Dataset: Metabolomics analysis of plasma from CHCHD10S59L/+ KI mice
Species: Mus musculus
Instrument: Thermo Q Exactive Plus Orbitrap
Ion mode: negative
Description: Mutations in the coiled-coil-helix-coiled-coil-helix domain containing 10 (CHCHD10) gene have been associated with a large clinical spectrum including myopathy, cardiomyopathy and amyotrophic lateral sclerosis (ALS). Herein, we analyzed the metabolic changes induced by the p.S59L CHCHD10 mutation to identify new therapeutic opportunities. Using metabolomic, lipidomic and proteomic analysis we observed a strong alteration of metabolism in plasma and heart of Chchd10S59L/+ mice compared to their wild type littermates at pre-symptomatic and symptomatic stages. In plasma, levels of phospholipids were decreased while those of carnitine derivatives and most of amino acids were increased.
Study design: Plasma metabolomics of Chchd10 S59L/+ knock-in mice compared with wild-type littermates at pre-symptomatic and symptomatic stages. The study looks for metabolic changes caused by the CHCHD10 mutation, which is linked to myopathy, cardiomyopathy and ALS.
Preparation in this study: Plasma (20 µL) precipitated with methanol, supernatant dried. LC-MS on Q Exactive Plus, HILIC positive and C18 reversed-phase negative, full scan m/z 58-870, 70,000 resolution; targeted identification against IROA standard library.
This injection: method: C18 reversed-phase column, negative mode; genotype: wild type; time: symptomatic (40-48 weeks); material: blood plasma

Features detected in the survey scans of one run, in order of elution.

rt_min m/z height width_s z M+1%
5.65 118.926 2.8e5 3 - -
5.65 203.092 2.0e5 4 - -
5.66 184.061 4.6e5 3 1 9
5.66 286.091 1.7e5 3 - -
5.67 117.918 1.9e5 61 - -
5.70 118.926 2.8e5 3 - -
5.72 176.038 5.4e5 5 - -
5.74 202.018 1.9e5 4 - -
5.76 342.000 2.4e5 1 - -
5.78 200.092 2.2e5 3 - -
5.79 231.932 5.7e5 375 - -
5.79 342.000 4.4e5 1 - -
5.79 187.941 2.3e5 258 - -
5.79 215.033 1.7e5 1 - -
5.80 109.065 8.9e5 3 1 6
5.80 153.055 6.3e5 3 1 9
5.80 171.066 4.7e5 3 1 11
5.82 365.136 4.6e5 4 1 18
5.82 118.926 2.7e5 4 - -
5.82 212.054 2.1e5 4 - -
5.85 99.925 6.5e5 127 - -
5.85 157.050 1.7e5 8 - -
5.87 61.987 3.2e5 34 - -
5.87 189.076 3.0e5 3 - -
5.92 118.926 2.9e5 2 - -
5.94 342.000 2.6e5 1 - -
5.95 118.926 3.1e5 1 - -
5.96 93.033 1.6e5 3 - -
5.96 118.926 2.7e5 1 - -
5.97 164.035 2.6e5 8 - -
5.99 118.926 2.9e5 4 - -
6.00 146.960 2.8e5 120 - -
6.02 187.061 3.2e5 5 1 13
6.03 175.097 2.8e5 3 1 10
6.04 117.918 2.1e5 31 - -
6.04 328.163 1.9e5 3 1 13
6.05 118.926 2.7e5 2 - -
6.05 202.108 2.2e5 3 - -
6.08 118.926 2.7e5 1 - -
6.09 102.956 4.7e5 32 - -
6.09 118.926 2.8e5 2 - -
6.13 118.926 2.7e5 3 - -
6.16 236.049 1.7e5 3 1 15
6.17 103.039 2.0e5 152 - -
6.19 118.926 2.7e5 2 - -
6.21 229.003 1.7e5 41 - -
6.25 168.066 2.9e5 4 - -
6.26 131.070 3.7e5 4 - -
6.26 118.926 2.9e5 2 - -
6.27 101.060 4.7e5 57 - -
6.27 259.130 3.5e5 3 1 11
6.27 289.974 3.1e5 54 - -
6.28 202.108 6.6e5 3 1 12
6.28 207.114 1.7e5 5 - -
6.30 156.066 2.3e5 5 - -
6.31 118.926 2.9e5 3 - -
6.34 167.032 8.2e5 50 1 8
6.34 118.926 3.0e5 2 - -
6.34 158.081 1.9e5 5 - -
6.37 118.926 2.8e5 1 - -
6.38 61.987 3.1e5 41 - -
6.39 144.045 9.0e5 5 - -
6.41 118.926 3.0e5 3 - -
6.42 190.928 2.9e5 352 - -
6.44 169.014 3.8e5 3 1 10
6.44 118.926 3.0e5 1 - -
6.44 185.045 2.7e5 3 1 11
6.46 190.054 3.3e5 4 - -
6.49 118.926 2.8e5 4 - -
6.51 219.087 6.1e5 26 1 11
6.51 217.865 5.0e5 291 - -
6.51 222.077 4.6e5 4 1 14
6.51 165.055 1.5e5 3 - -
6.52 285.183 2.3e5 3 1 14
6.54 227.104 1.7e5 7 - -
6.55 118.926 2.7e5 3 - -
6.57 101.060 2.2e5 35 - -
6.63 118.926 2.7e5 1 - -
6.67 118.926 2.9e5 3 - -
6.71 207.066 1.6e5 4 - -
6.73 202.108 9.6e5 5 1 11
6.74 139.039 6.0e5 26 - -
6.74 189.076 1.7e5 51 - -
6.76 321.150 4.6e5 3 1 14
6.76 118.926 3.0e5 6 - -
6.77 122.024 2.1e5 6 - -
6.77 182.045 9.3e5 3 1 11
6.77 250.034 6.0e5 3 1 12
6.78 123.031 3.7e5 3 - -
6.78 117.018 2.3e5 34 - -
6.78 143.034 1.9e5 199 - -
6.78 372.974 1.7e5 3 - -
6.78 314.209 1.7e5 3 1 19
6.79 117.918 2.6e5 34 - -
6.80 171.066 1.6e5 42 - -
6.82 118.926 2.8e5 3 - -
6.85 118.926 3.0e5 2 - -
6.86 127.039 8.1e5 4 1 8
6.86 199.061 1.7e5 5 - -
6.87 83.049 2.1e5 4 - -
6.88 117.918 2.3e5 6 - -
6.89 226.108 2.7e5 5 1 12
6.90 244.119 9.0e5 5 1 13
6.90 132.867 3.6e5 112 - -
6.92 279.103 2.6e5 4 1 16
6.92 61.987 3.3e5 14 - -
6.93 118.926 2.9e5 6 - -
6.93 102.956 2.8e5 28 - -
6.94 293.115 7.4e5 3 1 18
6.95 251.114 2.4e5 9 1 14
6.96 220.061 1.5e5 3 - -
6.97 117.918 2.8e5 12 - -
6.98 143.070 4.6e5 3 1 8
6.99 146.960 3.4e5 62 - -
7.01 158.081 1.0e6 4 1 8
7.05 109.028 3.8e5 8 - -
7.05 118.926 2.9e5 6 - -
7.05 157.050 1.6e5 6 - -
7.06 311.126 1.7e5 3 - -
7.08 144.923 8.7e5 153 - -
7.10 425.103 5.3e5 4 - -
7.10 109.028 3.2e5 4 1 10
7.10 180.054 1.9e5 3 - -
7.10 314.026 2.7e5 4 1 15
7.10 322.974 2.0e5 4 - -
7.11 236.010 4.7e5 5 1 14
7.11 308.010 4.3e5 4 - -
7.11 379.092 4.3e5 2 1 18
7.11 277.977 3.4e5 4 1 13
7.11 340.984 2.9e5 3 1 11
7.11 368.979 2.7e5 4 1 18
7.11 357.110 2.0e5 3 1 30
7.11 355.000 2.9e5 3 - -
7.11 348.922 1.6e5 3 - -
7.12 148.040 1.7e5 4 - -
7.12 327.167 3.6e5 3 1 17
7.12 156.102 1.5e5 6 - -
7.14 268.081 1.7e5 8 - -
7.15 136.871 3.4e5 156 1 9
7.15 134.874 2.9e5 150 - -
7.15 234.077 2.5e5 4 1 15
7.17 134.864 2.5e5 167 - -
7.17 169.050 1.7e5 9 1 15
7.19 243.172 2.3e5 3 1 13
7.19 261.008 2.9e5 6 - -
7.26 244.119 6.4e5 6 1 13
7.26 118.926 2.7e5 1 - -
7.27 226.108 2.2e5 7 - -
7.27 236.930 1.6e5 22 - -
7.28 273.146 1.7e5 4 1 18
7.28 201.077 5.0e5 9 1 11
7.29 314.173 2.9e5 4 1 19
7.30 363.027 3.3e5 3 1 15
7.30 317.021 2.5e5 3 - -
7.30 302.056 2.2e5 3 - -
7.30 227.056 1.8e5 4 - -
7.30 308.073 1.6e5 3 - -
7.30 203.092 3.5e5 4 1 11
7.30 111.080 2.8e5 2 1 10
7.31 272.024 2.2e5 3 - -
7.32 180.033 9.5e5 7 - -
7.32 132.867 4.0e5 41 - -
7.32 143.034 1.8e5 96 - -
7.34 118.926 2.9e5 3 - -
7.38 217.017 1.9e5 5 - -
7.40 131.070 5.0e5 4 1 9
7.42 201.889 1.8e5 11 - -
7.42 220.119 1.6e5 6 - -
7.43 118.926 3.1e5 3 - -
7.47 317.092 2.1e5 6 - -
7.47 203.056 1.9e5 18 - -
7.48 118.926 2.9e5 3 - -
7.48 211.918 2.1e5 143 - -
7.48 170.082 7.1e5 4 1 10
7.49 246.992 2.5e5 7 - -
7.53 118.926 3.0e5 1 - -
7.54 243.135 5.1e5 4 1 12
7.54 202.108 2.8e5 3 1 11
7.55 181.048 5.2e5 21 - -
7.55 202.018 2.8e5 5 - -
7.55 107.049 2.0e5 4 - -
7.56 151.039 1.8e5 4 - -
7.56 217.017 2.1e5 5 - -
7.57 146.960 3.7e5 30 - -
7.59 118.926 3.1e5 4 - -
7.60 165.019 2.9e5 36 - -
7.60 331.141 2.7e5 6 1 19
7.61 285.135 2.0e5 7 - -
7.61 247.073 2.4e5 4 1 14
7.63 328.990 2.0e5 4 - -
7.64 144.923 9.6e5 33 - -
7.64 118.926 3.1e5 5 - -
7.64 144.045 2.1e5 8 - -
7.68 295.140 3.1e5 4 1 15
7.69 144.923 1.0e6 15 - -
7.69 179.071 3.3e5 4 1 10
7.69 90.932 2.5e5 281 - -
7.69 216.124 2.9e5 3 1 12
7.69 143.070 1.7e5 9 - -
7.70 235.072 1.1e6 4 1 12
7.70 190.050 2.6e5 4 1 12
7.71 118.926 3.0e5 2 - -
7.72 401.203 9.1e5 3 1 20
7.73 155.071 2.0e5 4 - -
7.73 188.092 2.8e5 4 - -
7.73 178.977 1.9e5 297 - -
7.74 118.926 2.7e5 1 - -
7.74 263.068 1.6e5 4 - -
7.75 299.198 1.9e5 3 1 18
7.76 327.073 5.7e5 4 1 17
7.76 186.113 4.1e5 19 - -
7.76 260.054 2.2e5 4 - -
7.78 118.926 2.8e5 3 - -
7.79 244.119 1.7e5 8 - -
7.80 171.066 2.4e5 7 - -
7.81 118.926 2.9e5 2 - -
7.84 212.093 2.3e5 5 - -
7.85 258.135 4.6e5 3 1 16
7.85 118.926 3.1e5 6 - -
7.85 233.103 2.7e5 10 - -
7.86 412.175 4.7e5 3 1 17
7.87 331.133 1.6e5 3 - -
7.89 226.070 3.1e5 4 - -
7.90 61.987 3.3e5 49 - -
7.93 240.979 2.2e5 9 - -
7.93 226.108 5.7e5 3 1 13
7.94 118.926 3.1e5 1 - -
7.94 319.113 1.8e5 4 1 25
7.95 135.044 4.7e5 4 1 9
7.95 118.926 3.1e5 4 - -
7.96 241.119 9.2e5 3 1 14
7.96 84.989 1.8e5 108 - -
7.97 203.092 4.0e5 9 - -
7.98 283.083 3.4e5 4 1 15
7.98 199.058 2.2e5 8 - -
8.00 260.151 4.2e5 4 1 16
8.02 213.077 3.5e5 8 - -
8.02 190.050 2.7e5 4 1 14
8.02 185.081 3.9e5 9 - -
8.03 132.867 4.2e5 87 - -
8.03 109.065 1.6e5 4 - -
8.04 233.103 4.0e5 6 1 12
8.04 246.135 1.7e5 4 - -
8.06 118.926 2.9e5 3 - -
8.06 250.112 2.8e5 3 1 17
8.06 383.160 2.6e5 4 1 17
8.06 355.149 1.6e5 3 - -
8.07 288.165 2.1e5 4 1 10
8.08 223.181 6.8e5 64 1 16
8.09 258.135 6.0e5 3 1 14
8.09 276.157 8.2e5 5 1 13
8.09 187.051 5.5e5 4 1 13
8.09 266.128 1.9e5 6 - -
8.10 280.144 8.1e5 6 1 14
8.10 149.024 4.5e5 7 1 11
8.10 118.926 3.2e5 3 - -
8.11 165.055 2.4e5 4 - -
8.11 226.108 1.6e5 3 - -
8.11 226.070 6.2e5 4 1 9
8.11 61.987 3.8e5 42 - -
8.12 273.128 2.0e5 3 1 18
8.15 110.975 2.5e5 11 - -
8.16 249.088 2.4e5 4 - -
8.18 279.990 4.0e5 10 - -
8.19 215.092 2.6e5 9 - -
8.19 361.118 2.0e5 5 - -
8.19 260.151 1.8e5 3 1 19
8.22 144.923 1.1e6 24 - -
8.23 255.088 5.7e5 5 1 15
8.23 339.167 3.0e5 4 - -
8.23 118.926 3.2e5 3 - -
8.24 184.097 1.9e5 3 - -
8.25 228.124 3.7e5 3 1 13
8.26 261.008 3.2e5 6 - -
8.27 228.034 1.6e5 5 - -
8.27 118.926 2.8e5 1 - -
8.28 361.106 1.7e5 4 - -
8.29 214.108 6.8e5 4 1 12
8.29 174.055 2.5e5 4 - -
8.31 118.926 3.3e5 2 - -
8.31 257.151 2.3e5 3 1 15
8.31 258.135 2.2e5 4 1 13
8.31 173.926 2.1e5 187 - -
8.34 118.926 3.0e5 3 - -
8.36 309.108 4.9e5 3 1 15
8.37 198.113 6.9e5 3 1 11
8.37 385.103 2.2e5 3 1 21
8.38 398.102 5.1e5 4 1 22
8.38 228.124 2.1e5 3 - -
8.38 333.183 1.6e5 3 - -
8.39 157.011 2.1e5 132 - -
8.40 118.926 3.0e5 2 - -
8.40 129.055 9.0e5 6 1 7
8.41 240.124 2.0e5 5 - -
8.42 142.086 1.6e5 19 - -
8.43 118.926 3.1e5 5 - -
8.43 283.083 3.0e5 4 1 19
8.44 186.077 1.8e5 16 - -
8.44 158.978 3.4e5 90 - -
8.45 138.019 9.8e5 4 1 6
8.45 829.846 2.3e5 3 2 92
8.45 372.193 1.6e5 5 1 34
8.46 215.092 3.9e5 6 1 13
8.46 177.956 2.7e5 122 - -
8.46 396.124 2.1e5 4 1 18
8.48 146.960 4.2e5 58 - -
8.48 215.104 2.4e5 6 - -
8.49 237.086 1.9e5 5 - -
8.50 135.044 1.7e5 6 - -
8.50 495.120 1.9e5 4 1 27
8.51 171.011 1.7e5 8 - -
8.51 203.092 6.7e5 9 1 11
8.51 199.061 3.8e5 4 1 9
8.51 164.927 3.6e5 143 - -
8.51 118.926 3.5e5 6 - -
8.51 180.972 3.2e5 42 - -
8.51 184.915 1.5e5 57 - -
8.52 260.054 6.1e5 3 1 13
8.53 160.976 2.7e5 50 - -
8.53 242.944 6.4e5 58 - -
8.53 231.087 1.5e5 7 - -
8.55 130.086 3.2e5 4 - -
8.55 245.013 2.2e5 4 - -
8.55 240.085 3.2e5 3 - -
8.55 219.030 1.7e5 6 - -
8.55 310.932 2.6e5 28 - -
8.55 426.191 2.5e5 4 1 21
8.56 412.118 2.2e5 5 - -
8.56 243.135 2.1e5 4 - -
8.56 247.119 1.7e5 5 - -
8.57 240.052 3.2e5 3 1 11
8.57 372.194 3.1e5 3 1 29
8.57 242.104 3.9e5 7 1 13
8.58 187.097 7.2e5 4 1 10
8.59 283.130 4.4e5 3 1 16
8.59 383.193 2.1e5 4 - -
8.59 104.953 1.5e5 77 - -
8.59 240.124 2.7e5 3 1 15
8.59 192.928 2.0e5 200 - -
8.59 99.925 1.0e6 162 - -
8.59 248.961 3.3e5 30 - -
8.60 258.146 1.9e5 2 - -
8.61 289.093 1.6e5 3 - -
8.61 315.042 3.4e5 1 - -
8.61 384.060 2.8e5 2 - -
8.62 118.926 4.3e5 3 - -
8.63 188.035 4.1e5 4 - -
8.63 299.065 3.1e5 3 - -
8.63 205.069 2.5e5 1 - -
8.63 165.019 2.5e5 3 - -
8.63 270.075 8.2e5 5 - -
8.63 226.108 7.2e5 3 - -
8.63 217.072 6.6e5 5 - -
8.63 185.913 3.2e5 4 - -
8.63 306.043 3.1e5 2 - -
8.63 185.785 2.3e5 2 - -
8.63 807.406 2.0e5 1 - -
8.64 284.045 9.9e5 3 - -
8.64 114.933 8.9e5 181 - -
8.64 598.303 8.6e5 3 1 32
8.64 411.191 7.4e5 3 - -
8.64 613.267 7.0e5 3 1 55
8.64 666.291 6.1e5 2 - -
8.64 136.891 5.8e5 3 - -
8.64 800.389 5.5e5 3 1 57
8.64 117.918 4.7e5 87 - -
8.64 123.080 4.5e5 3 - -
8.64 519.161 4.3e5 3 - -
8.64 131.034 4.2e5 284 - -
8.64 672.308 3.9e5 3 - -
8.64 740.290 3.2e5 1 - -
8.64 186.444 3.1e5 5 - -
8.64 540.140 2.7e5 2 - -
8.64 271.131 2.5e5 8 - -
8.64 345.110 2.2e5 3 - -
8.64 271.092 2.2e5 5 - -
8.64 128.949 2.1e5 2 - -
8.64 508.129 2.1e5 3 - -
8.64 317.075 2.0e5 6 - -
8.64 82.717 1.9e5 2 - -
8.64 440.181 1.8e5 2 - -
8.64 99.008 1.7e5 6 - -
8.64 472.152 9.8e5 4 1 32
8.64 61.987 8.6e5 3 - -
8.64 169.086 7.9e5 3 - -
8.64 119.034 7.4e5 367 - -
8.64 87.007 6.5e5 9 - -
8.64 96.959 6.4e5 30 - -
8.64 118.926 4.9e5 5 - -
8.64 616.276 4.5e5 4 - -
8.64 326.032 3.8e5 5 - -
8.64 153.868 3.1e5 3 - -
8.64 504.179 2.5e5 5 - -
8.64 618.272 2.5e5 3 - -
8.64 441.210 2.1e5 4 - -
8.64 659.273 1.0e6 3 1 43
8.64 604.320 6.9e5 3 - -
8.64 302.034 4.5e5 3 - -
8.64 117.018 3.5e5 5 - -
8.64 58.004 3.1e5 4 - -
